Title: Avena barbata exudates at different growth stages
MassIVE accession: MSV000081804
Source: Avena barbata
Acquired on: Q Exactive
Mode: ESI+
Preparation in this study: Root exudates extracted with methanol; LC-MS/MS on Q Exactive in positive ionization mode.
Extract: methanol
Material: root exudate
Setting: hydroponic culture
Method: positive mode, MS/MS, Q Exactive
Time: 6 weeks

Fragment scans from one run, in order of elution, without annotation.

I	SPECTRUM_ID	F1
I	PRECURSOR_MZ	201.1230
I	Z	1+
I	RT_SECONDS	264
# mass;RelativeIntensity
201.124;1.00
183.114;0.19
182.155;0.02
160.097;0.06
158.082;0.24
144.066;0.01
140.071;0.06
137.072;0.05
135.092;0.03
122.061;0.04
114.056;0.03
98.061;0.03
96.045;0.02
86.061;0.05
80.050;0.02
70.066;0.02
60.045;0.03
56.051;0.02
END

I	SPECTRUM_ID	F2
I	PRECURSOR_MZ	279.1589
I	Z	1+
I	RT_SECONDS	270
# mass;RelativeIntensity
256.004;0.03
205.087;0.03
167.034;0.03
166.087;0.05
150.027;0.04
149.024;1.00
120.082;0.03
86.097;0.52
57.071;0.13
END

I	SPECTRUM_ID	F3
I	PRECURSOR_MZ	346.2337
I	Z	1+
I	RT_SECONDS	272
# mass;RelativeIntensity
346.236;0.15
328.224;0.22
233.150;0.12
231.117;0.02
228.179;0.03
227.176;0.95
216.143;0.02
215.140;0.42
212.096;0.09
200.185;0.08
199.181;1.00
187.145;0.44
120.066;0.03
86.097;0.96
END

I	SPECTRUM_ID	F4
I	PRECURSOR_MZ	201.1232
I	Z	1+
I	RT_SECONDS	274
# mass;RelativeIntensity
201.124;1.00
183.114;0.19
182.154;0.03
165.103;0.03
160.097;0.07
158.082;0.28
144.102;0.03
144.066;0.02
140.071;0.04
137.072;0.09
135.092;0.03
122.061;0.03
114.056;0.05
98.061;0.03
86.061;0.07
70.066;0.02
60.046;0.04
56.051;0.02
END

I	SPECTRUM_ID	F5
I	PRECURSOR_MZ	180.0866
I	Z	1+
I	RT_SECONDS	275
# mass;RelativeIntensity
180.088;0.76
163.043;0.07
162.077;0.16
148.061;0.07
133.033;0.04
126.056;0.05
121.070;0.02
120.066;1.00
103.040;0.06
102.056;0.37
88.040;0.10
85.030;0.04
84.045;0.05
75.027;0.02
69.035;0.15
60.046;0.20
END

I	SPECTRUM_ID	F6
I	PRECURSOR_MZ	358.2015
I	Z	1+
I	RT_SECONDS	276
# mass;RelativeIntensity
358.203;0.41
192.111;0.05
191.107;1.00
161.097;0.15
135.081;0.05
86.097;0.02
END

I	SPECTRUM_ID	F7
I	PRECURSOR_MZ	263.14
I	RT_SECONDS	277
# mass;RelativeIntensity
263.143;0.32
217.138;0.05
215.140;0.07
150.059;0.10
132.103;0.04
104.054;1.00
86.097;0.55
61.012;0.03
56.051;0.12
END

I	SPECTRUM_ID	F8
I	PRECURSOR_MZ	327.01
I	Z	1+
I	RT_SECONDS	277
# mass;RelativeIntensity
327.009;0.03
251.001;0.17
229.156;0.03
213.161;0.04
185.166;0.05
174.993;0.51
174.064;0.11
173.060;0.49
116.071;0.10
98.985;1.00
END

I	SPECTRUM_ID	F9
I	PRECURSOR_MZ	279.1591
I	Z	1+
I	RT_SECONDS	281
# mass;RelativeIntensity
205.087;0.03
167.035;0.02
166.087;0.04
150.027;0.05
149.024;1.00
120.081;0.03
86.097;0.30
57.071;0.13
END

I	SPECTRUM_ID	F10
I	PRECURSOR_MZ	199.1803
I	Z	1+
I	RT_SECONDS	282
# mass;RelativeIntensity
199.181;0.95
182.155;0.05
181.098;0.09
175.986;0.06
156.102;0.03
139.087;0.13
139.077;0.02
138.092;0.08
121.077;0.07
111.117;0.14
100.077;0.31
86.097;0.08
83.086;0.03
74.097;1.00
72.082;0.06
72.046;0.02
69.071;0.13
END

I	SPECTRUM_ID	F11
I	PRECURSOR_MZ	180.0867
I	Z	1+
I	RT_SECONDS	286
# mass;RelativeIntensity
180.088;0.82
162.077;0.15
148.061;0.07
148.040;0.02
126.055;0.03
121.070;0.03
120.066;1.00
103.040;0.04
102.056;0.35
88.040;0.10
85.029;0.03
84.045;0.05
60.046;0.25
END

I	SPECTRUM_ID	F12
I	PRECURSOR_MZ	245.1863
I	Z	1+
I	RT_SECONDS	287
# mass;RelativeIntensity
245.187;0.14
199.182;0.02
132.103;0.04
113.035;0.23
87.101;0.04
86.097;1.00
END

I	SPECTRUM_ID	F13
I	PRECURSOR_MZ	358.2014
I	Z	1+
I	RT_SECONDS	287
# mass;RelativeIntensity
358.203;0.38
192.111;0.06
191.107;1.00
161.097;0.12
135.081;0.04
86.097;0.02
END

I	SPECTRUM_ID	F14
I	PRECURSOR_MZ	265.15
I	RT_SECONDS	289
# mass;RelativeIntensity
256.004;0.06
241.988;0.18
223.978;0.09
166.087;0.25
120.082;0.04
86.097;0.04
73.085;0.03
72.082;1.00
55.055;0.02
END

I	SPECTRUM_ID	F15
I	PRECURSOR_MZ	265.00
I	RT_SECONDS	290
# mass;RelativeIntensity
256.004;0.07
241.988;0.18
223.978;0.08
166.087;0.23
120.081;0.04
86.097;0.04
72.082;1.00
55.055;0.03
END

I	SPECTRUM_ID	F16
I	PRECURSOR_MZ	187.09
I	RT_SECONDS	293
# mass;RelativeIntensity
187.091;0.19
170.083;0.05
169.080;1.00
142.069;0.02
128.053;0.06
123.093;0.06
121.077;0.04
104.993;0.04
103.096;0.04
102.092;0.03
88.022;0.46
87.027;0.03
83.086;0.06
61.012;0.02
END

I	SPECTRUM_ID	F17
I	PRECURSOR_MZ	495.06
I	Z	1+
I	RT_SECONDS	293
# mass;RelativeIntensity
250.989;1.00
245.188;0.04
245.078;0.19
241.988;0.08
223.977;0.07
133.050;0.03
113.035;0.93
86.097;0.04
END

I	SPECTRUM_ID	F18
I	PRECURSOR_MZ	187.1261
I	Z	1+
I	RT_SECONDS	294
# mass;RelativeIntensity
187.127;0.57
170.083;0.08
169.080;1.00
142.069;0.03
128.053;0.08
123.092;0.04
121.077;0.04
104.993;0.03
103.095;0.05
88.023;0.47
87.027;0.03
83.087;0.07
END

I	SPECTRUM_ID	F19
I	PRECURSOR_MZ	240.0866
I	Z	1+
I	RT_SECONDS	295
# mass;RelativeIntensity
240.088;1.00
223.081;0.03
222.077;0.46
204.066;0.07
192.066;0.03
166.058;0.01
165.055;0.24
162.056;0.03
154.050;0.03
147.065;0.02
147.045;0.04
133.086;0.03
121.029;0.04
119.050;0.04
107.050;0.02
103.040;0.04
89.061;0.06
60.046;0.07
END

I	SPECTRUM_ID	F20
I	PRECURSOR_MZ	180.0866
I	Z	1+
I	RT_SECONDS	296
# mass;RelativeIntensity
180.087;0.82
162.077;0.16
148.061;0.07
148.040;0.03
126.056;0.04
121.070;0.03
120.066;1.00
103.040;0.05
102.056;0.35
88.040;0.10
85.029;0.03
84.045;0.05
60.046;0.25
END

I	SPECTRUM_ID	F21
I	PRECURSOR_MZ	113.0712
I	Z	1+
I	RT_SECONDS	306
# mass;RelativeIntensity
113.072;1.00
97.073;0.02
96.069;0.35
96.009;0.05
95.061;0.09
79.055;0.02
72.065;0.01
72.045;0.01
71.061;0.54
70.030;0.07
69.071;0.01
END

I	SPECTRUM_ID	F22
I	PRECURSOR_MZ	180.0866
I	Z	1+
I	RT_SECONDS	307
# mass;RelativeIntensity
180.087;0.81
162.077;0.19
148.061;0.07
126.056;0.04
121.069;0.03
120.066;1.00
103.040;0.05
102.056;0.36
88.040;0.13
85.029;0.04
84.045;0.05
60.046;0.24
END

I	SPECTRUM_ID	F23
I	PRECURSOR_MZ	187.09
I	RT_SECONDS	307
# mass;RelativeIntensity
187.091;0.19
170.083;0.07
169.080;1.00
142.069;0.03
130.087;0.03
128.054;0.08
123.092;0.07
121.077;0.04
104.993;0.02
88.022;0.39
87.027;0.02
83.087;0.05
END

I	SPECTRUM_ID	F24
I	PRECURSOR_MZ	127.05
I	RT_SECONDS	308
# mass;RelativeIntensity
127.051;1.00
109.077;0.01
109.040;0.08
108.056;0.02
99.067;0.01
98.060;0.01
83.061;0.06
81.046;0.02
72.046;0.04
56.051;0.01
END

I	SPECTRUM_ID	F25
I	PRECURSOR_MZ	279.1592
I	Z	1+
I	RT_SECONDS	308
# mass;RelativeIntensity
205.086;0.03
167.034;0.03
150.027;0.05
149.024;1.00
142.118;0.02
141.114;0.03
120.081;0.03
86.097;0.11
57.071;0.13
END

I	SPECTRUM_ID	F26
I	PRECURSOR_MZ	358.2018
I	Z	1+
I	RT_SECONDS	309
# mass;RelativeIntensity
358.203;0.44
228.136;0.10
200.140;0.12
192.111;0.09
191.107;1.00
161.097;0.13
135.081;0.05
118.087;0.07
86.097;0.06
END

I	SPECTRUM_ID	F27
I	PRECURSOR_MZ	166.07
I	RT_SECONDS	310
# mass;RelativeIntensity
166.073;1.00
149.024;0.01
148.039;0.01
121.089;0.02
120.081;0.02
84.082;0.01
END

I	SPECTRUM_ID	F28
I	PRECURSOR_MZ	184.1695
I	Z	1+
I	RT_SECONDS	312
# mass;RelativeIntensity
184.170;0.42
165.058;0.02
129.111;0.04
128.108;1.00
102.092;0.79
101.061;0.03
72.045;0.07
END

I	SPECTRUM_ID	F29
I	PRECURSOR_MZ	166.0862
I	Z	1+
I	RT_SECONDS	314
# mass;RelativeIntensity
166.087;1.00
149.024;0.01
148.076;0.01
121.089;0.02
120.081;0.01
101.060;0.01
END

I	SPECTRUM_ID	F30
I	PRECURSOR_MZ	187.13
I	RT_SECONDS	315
# mass;RelativeIntensity
187.127;0.27
170.083;0.07
169.080;1.00
130.087;0.03
128.053;0.07
123.092;0.05
121.077;0.03
88.022;0.21
87.027;0.02
83.086;0.03
END

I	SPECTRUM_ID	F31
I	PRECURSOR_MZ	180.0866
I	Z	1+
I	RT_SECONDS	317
# mass;RelativeIntensity
180.087;0.75
162.077;0.17
148.061;0.07
126.056;0.03
121.070;0.03
120.066;1.00
103.040;0.05
102.056;0.36
88.040;0.11
85.029;0.03
84.045;0.05
60.046;0.24
END

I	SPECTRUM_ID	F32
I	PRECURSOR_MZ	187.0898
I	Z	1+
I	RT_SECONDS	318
# mass;RelativeIntensity
187.091;0.18
170.083;0.06
169.080;1.00
130.087;0.03
128.054;0.08
123.092;0.06
121.077;0.03
88.022;0.23
87.027;0.03
83.087;0.04
61.012;0.03
END

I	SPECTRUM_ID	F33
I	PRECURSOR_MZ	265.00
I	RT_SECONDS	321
# mass;RelativeIntensity
256.004;0.30
241.988;1.00
223.978;0.45
166.087;0.13
120.082;0.05
86.097;0.04
72.082;0.53
END

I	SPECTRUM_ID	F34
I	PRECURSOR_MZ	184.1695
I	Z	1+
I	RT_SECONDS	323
# mass;RelativeIntensity
184.170;0.27
129.111;0.05
128.108;1.00
104.108;0.03
102.092;0.37
72.045;0.09
END

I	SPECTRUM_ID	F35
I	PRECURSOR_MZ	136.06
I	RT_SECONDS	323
# mass;RelativeIntensity
136.062;1.00
119.036;0.03
110.036;0.01
94.041;0.01
91.055;0.02
73.066;0.01
59.050;0.01
END

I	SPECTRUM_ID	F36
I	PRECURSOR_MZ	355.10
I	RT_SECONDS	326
# mass;RelativeIntensity
332.919;0.53
331.922;0.05
330.921;0.25
323.919;0.07
321.921;0.04
194.054;0.06
193.050;1.00
130.050;0.08
103.076;0.03
85.029;0.05
END

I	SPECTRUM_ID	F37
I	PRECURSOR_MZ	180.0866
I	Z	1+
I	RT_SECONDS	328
# mass;RelativeIntensity
180.087;0.75
162.077;0.19
148.061;0.07
126.056;0.04
121.070;0.03
120.066;1.00
103.040;0.05
102.056;0.41
88.040;0.13
85.029;0.03
84.045;0.04
60.046;0.22
END

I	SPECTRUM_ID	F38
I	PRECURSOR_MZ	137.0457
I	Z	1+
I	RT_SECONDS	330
# mass;RelativeIntensity
137.046;1.00
119.036;0.01
110.036;0.01
109.066;0.01
95.086;0.01
91.055;0.02
END

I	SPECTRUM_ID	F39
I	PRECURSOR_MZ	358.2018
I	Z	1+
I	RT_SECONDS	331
# mass;RelativeIntensity
358.204;0.43
228.135;0.06
200.141;0.06
192.111;0.07
191.107;1.00
173.097;0.03
161.097;0.15
135.082;0.04
86.098;0.04
END

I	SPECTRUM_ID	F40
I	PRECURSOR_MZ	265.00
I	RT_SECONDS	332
# mass;RelativeIntensity
256.004;0.32
241.988;1.00
223.978;0.40
166.087;0.02
72.082;0.12
END

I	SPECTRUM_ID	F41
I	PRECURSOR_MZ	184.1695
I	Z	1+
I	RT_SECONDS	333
# mass;RelativeIntensity
184.170;0.13
129.111;0.05
128.108;1.00
102.092;0.11
72.045;0.07
END

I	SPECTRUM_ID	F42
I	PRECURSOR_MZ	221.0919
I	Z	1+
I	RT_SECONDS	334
# mass;RelativeIntensity
221.093;0.71
205.159;0.03
204.087;0.11
203.082;1.00
187.083;0.02
186.080;0.34
185.071;0.03
176.071;0.02
154.086;0.04
152.057;0.05
134.061;0.05
132.066;0.03
117.038;0.03
87.045;0.02
END

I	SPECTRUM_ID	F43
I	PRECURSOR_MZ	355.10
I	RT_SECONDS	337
# mass;RelativeIntensity
332.920;0.50
331.922;0.04
330.921;0.21
323.919;0.06
321.921;0.04
194.054;0.05
193.050;1.00
145.050;0.02
130.051;0.07
103.076;0.02
85.029;0.04
END

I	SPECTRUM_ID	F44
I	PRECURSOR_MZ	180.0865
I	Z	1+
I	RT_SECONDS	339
# mass;RelativeIntensity
180.087;0.75
163.039;0.05
162.077;0.18
149.024;0.05
148.061;0.07
134.097;0.07
126.056;0.04
121.070;0.04
120.066;1.00
103.040;0.05
102.056;0.37
88.040;0.14
85.029;0.03
84.045;0.05
60.046;0.25
END

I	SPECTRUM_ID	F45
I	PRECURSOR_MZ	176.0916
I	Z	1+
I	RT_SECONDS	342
# mass;RelativeIntensity
176.093;0.38
158.082;0.18
149.024;0.23
145.029;0.05
126.056;0.56
116.071;0.11
113.024;0.03
99.064;0.03
98.061;1.00
90.056;0.17
87.045;0.66
85.030;0.02
84.046;0.03
65.007;0.05
58.066;0.03
END

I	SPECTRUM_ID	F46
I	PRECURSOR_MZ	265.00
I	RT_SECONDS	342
# mass;RelativeIntensity
256.004;0.35
241.988;1.00
237.994;0.03
223.978;0.57
196.966;0.02
72.082;0.05
END

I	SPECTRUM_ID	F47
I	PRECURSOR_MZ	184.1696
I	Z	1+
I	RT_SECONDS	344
# mass;RelativeIntensity
184.170;0.29
129.111;0.04
128.108;1.00
123.117;0.06
102.092;0.38
86.097;0.02
81.071;0.02
72.045;0.08
62.061;0.03
END

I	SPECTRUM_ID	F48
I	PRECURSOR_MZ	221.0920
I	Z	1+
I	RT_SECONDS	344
# mass;RelativeIntensity
221.093;0.70
205.159;0.03
204.087;0.12
203.082;1.00
187.083;0.03
186.079;0.34
185.070;0.03
179.070;0.06
152.057;0.04
134.061;0.06
132.066;0.02
93.071;0.05
END

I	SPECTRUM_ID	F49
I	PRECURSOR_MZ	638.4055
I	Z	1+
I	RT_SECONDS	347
# mass;RelativeIntensity
638.407;1.00
469.333;0.03
451.321;0.02
423.328;0.02
205.159;0.03
153.075;0.03
152.071;0.88
135.064;0.03
134.061;0.69
END

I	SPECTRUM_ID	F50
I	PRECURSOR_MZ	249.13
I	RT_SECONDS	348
# mass;RelativeIntensity
249.128;0.20
203.122;0.02
202.108;0.09
161.097;0.02
150.059;0.42
133.032;0.02
132.066;0.04
104.054;0.06
73.085;0.03
72.082;1.00
55.055;0.02
END

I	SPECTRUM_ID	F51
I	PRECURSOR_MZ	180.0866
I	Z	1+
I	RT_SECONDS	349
# mass;RelativeIntensity
180.087;0.77
162.077;0.18
148.061;0.07
148.040;0.05
126.056;0.04
121.070;0.03
120.066;1.00
107.050;0.04
103.040;0.05
102.056;0.39
88.040;0.14
85.029;0.03
84.045;0.06
60.046;0.26
END

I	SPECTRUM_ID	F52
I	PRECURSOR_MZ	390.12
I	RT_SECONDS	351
# mass;RelativeIntensity
390.118;0.11
372.109;0.04
269.086;0.05
268.082;0.69
258.077;0.02
240.066;0.10
237.076;0.05
167.035;0.07
154.050;0.02
149.024;0.22
141.114;1.00
136.040;0.31
105.034;0.48
71.087;0.05
57.071;0.03
END

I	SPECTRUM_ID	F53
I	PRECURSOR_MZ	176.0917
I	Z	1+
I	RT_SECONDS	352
# mass;RelativeIntensity
176.093;0.33
158.082;0.16
149.024;0.08
145.029;0.03
127.059;0.02
126.056;0.50
116.071;0.10
99.064;0.04
98.061;1.00
90.056;0.17
87.045;0.60
70.066;0.02
END

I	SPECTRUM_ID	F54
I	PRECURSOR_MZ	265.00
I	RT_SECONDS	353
# mass;RelativeIntensity
256.004;0.32
241.988;1.00
237.993;0.02
223.978;0.57
196.966;0.02
72.082;0.03
END

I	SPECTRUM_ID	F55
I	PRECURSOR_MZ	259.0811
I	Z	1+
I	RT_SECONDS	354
# mass;RelativeIntensity
259.082;0.02
241.072;0.04
223.061;0.03
216.087;0.14
193.051;0.04
169.098;0.03
145.050;0.06
141.103;0.03
134.061;0.02
127.040;0.16
115.040;0.03
109.029;0.03
99.045;0.03
98.033;0.03
97.029;1.00
85.029;0.09
81.034;0.03
69.035;0.37
END

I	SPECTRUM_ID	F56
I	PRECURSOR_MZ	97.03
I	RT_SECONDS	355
# mass;RelativeIntensity
97.029;1.00
71.014;0.01
70.066;0.01
69.035;0.18
53.003;0.03
END

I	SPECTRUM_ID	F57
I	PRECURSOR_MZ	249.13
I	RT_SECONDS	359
# mass;RelativeIntensity
249.128;0.19
203.123;0.03
202.109;0.03
155.119;0.02
150.059;0.40
133.032;0.02
104.054;0.03
73.085;0.02
72.082;1.00
55.055;0.02
END

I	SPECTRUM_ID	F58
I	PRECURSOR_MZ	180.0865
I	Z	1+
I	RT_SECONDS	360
# mass;RelativeIntensity
180.087;0.74
162.077;0.18
148.061;0.06
148.040;0.10
126.056;0.04
121.070;0.03
120.066;1.00
107.050;0.04
103.040;0.05
102.056;0.36
97.029;0.02
88.040;0.12
85.029;0.03
84.045;0.05
82.054;0.03
60.046;0.23
END

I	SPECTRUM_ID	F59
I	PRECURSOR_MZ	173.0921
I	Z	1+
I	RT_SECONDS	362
# mass;RelativeIntensity
173.093;1.00
156.066;0.55
155.082;0.06
138.056;0.04
137.071;0.17
128.071;0.03
126.056;0.04
123.118;0.08
116.108;0.09
115.040;0.07
114.056;0.05
96.045;0.05
91.040;0.05
85.029;0.08
84.045;0.55
61.029;0.04
57.071;0.04
57.035;0.04
END

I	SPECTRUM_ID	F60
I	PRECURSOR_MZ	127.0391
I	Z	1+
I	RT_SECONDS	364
# mass;RelativeIntensity
127.040;0.44
109.102;0.05
109.077;0.18
109.029;0.55
99.067;0.08
99.045;0.21
98.060;0.09
97.029;0.96
85.052;0.12
85.029;0.07
83.014;0.06
82.041;0.04
81.035;1.00
71.050;0.18
69.035;0.75
57.035;0.04
55.019;0.11
53.040;0.21
END

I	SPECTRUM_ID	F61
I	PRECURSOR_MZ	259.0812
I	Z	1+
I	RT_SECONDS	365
# mass;RelativeIntensity
241.072;0.04
223.061;0.02
216.088;0.02
193.050;0.04
145.050;0.06
127.040;0.14
115.040;0.03
109.029;0.03
99.045;0.03
98.033;0.03
97.029;1.00
85.029;0.08
81.034;0.03
69.035;0.35
END

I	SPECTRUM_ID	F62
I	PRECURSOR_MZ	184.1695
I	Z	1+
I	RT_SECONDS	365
# mass;RelativeIntensity
184.170;1.00
157.080;0.05
141.066;0.05
137.971;0.03
137.071;0.05
128.108;0.31
124.121;0.05
123.118;0.90
119.961;0.03
102.092;0.89
101.951;0.05
95.086;0.05
86.097;0.03
84.082;0.05
81.071;0.24
72.045;0.06
62.061;0.52
57.071;0.04
END

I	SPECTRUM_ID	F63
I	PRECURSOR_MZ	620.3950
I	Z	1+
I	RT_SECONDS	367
# mass;RelativeIntensity
620.396;1.00
451.323;0.03
433.312;0.02
405.317;0.02
205.159;0.05
153.075;0.04
152.071;0.95
147.117;0.02
135.064;0.03
134.061;0.79
END

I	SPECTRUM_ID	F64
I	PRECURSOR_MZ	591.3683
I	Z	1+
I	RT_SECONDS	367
# mass;RelativeIntensity
591.370;1.00
573.360;0.10
469.333;0.45
451.322;0.24
441.338;0.31
433.312;0.11
423.328;0.27
405.316;0.09
315.233;0.08
231.175;0.09
231.139;0.08
227.144;0.21
223.170;0.19
205.159;0.21
203.144;0.12
199.149;0.09
187.149;0.12
105.034;0.11
END

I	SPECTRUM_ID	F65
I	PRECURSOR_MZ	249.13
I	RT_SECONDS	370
# mass;RelativeIntensity
249.127;0.18
203.122;0.03
150.059;0.41
147.045;0.03
133.053;0.04
104.054;0.02
73.085;0.03
72.082;1.00
55.055;0.03
END

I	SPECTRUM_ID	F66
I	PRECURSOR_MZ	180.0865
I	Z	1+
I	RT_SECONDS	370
# mass;RelativeIntensity
180.087;0.69
163.040;0.02
162.077;0.16
148.060;0.07
148.040;0.07
147.045;0.03
126.056;0.04
121.070;0.03
120.066;1.00
103.040;0.06
102.056;0.35
88.040;0.10
85.029;0.04
84.045;0.05
82.054;0.04
60.046;0.23
55.019;0.03
END

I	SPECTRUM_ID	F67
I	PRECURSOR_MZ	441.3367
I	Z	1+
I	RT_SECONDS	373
# mass;RelativeIntensity
441.338;1.00
424.331;0.15
423.327;0.97
405.317;0.12
253.196;0.05
223.170;0.15
205.160;0.17
203.144;0.21
201.164;0.05
199.149;0.17
187.149;0.10
185.133;0.09
175.149;0.10
173.133;0.08
159.118;0.04
147.118;0.04
119.086;0.06
95.086;0.05
END

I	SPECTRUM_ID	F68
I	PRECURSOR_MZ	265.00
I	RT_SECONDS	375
# mass;RelativeIntensity
256.004;0.34
241.988;1.00
237.993;0.02
223.978;0.43
134.061;0.02
121.085;0.02
120.081;0.04
117.075;0.03
116.071;0.06
72.082;0.04
END

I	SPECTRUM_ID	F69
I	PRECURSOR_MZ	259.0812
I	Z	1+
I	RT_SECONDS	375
# mass;RelativeIntensity
259.080;0.02
241.071;0.04
223.061;0.02
216.087;0.02
193.050;0.04
145.050;0.06
127.040;0.15
115.040;0.03
109.029;0.03
99.045;0.03
98.033;0.04
97.029;1.00
85.029;0.09
81.034;0.04
69.035;0.38
END

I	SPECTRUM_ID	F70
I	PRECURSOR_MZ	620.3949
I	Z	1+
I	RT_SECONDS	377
# mass;RelativeIntensity
620.397;0.99
451.322;0.03
433.313;0.02
205.160;0.05
153.075;0.04
152.071;1.00
147.117;0.02
135.064;0.03
134.061;0.81
END

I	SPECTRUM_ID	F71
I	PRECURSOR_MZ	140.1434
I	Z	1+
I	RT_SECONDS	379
# mass;RelativeIntensity
140.144;0.29
112.088;0.38
98.072;0.10
85.077;0.20
71.061;0.03
59.070;0.02
58.066;1.00
END

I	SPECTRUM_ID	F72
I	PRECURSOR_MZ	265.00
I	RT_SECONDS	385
# mass;RelativeIntensity
256.004;0.34
241.988;1.00
237.994;0.02
223.978;0.42
72.082;0.03
END

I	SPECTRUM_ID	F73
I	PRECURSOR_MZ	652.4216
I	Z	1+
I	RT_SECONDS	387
# mass;RelativeIntensity
652.423;0.93
635.418;0.05
634.413;0.19
620.398;0.06
501.360;0.04
483.349;0.05
470.336;0.04
469.333;0.24
451.323;0.14
433.313;0.06
231.139;0.05
223.170;0.08
213.128;0.05
205.159;0.13
187.149;0.05
152.071;0.46
147.117;0.04
134.061;1.00
END

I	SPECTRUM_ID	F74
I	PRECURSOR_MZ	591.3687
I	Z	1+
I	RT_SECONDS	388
# mass;RelativeIntensity
591.371;1.00
573.359;0.10
469.333;0.47
451.323;0.24
441.338;0.29
433.312;0.11
423.328;0.26
405.317;0.10
315.233;0.08
231.175;0.09
231.139;0.09
227.144;0.19
223.170;0.18
205.160;0.19
203.144;0.10
199.149;0.08
187.149;0.10
105.034;0.09
END
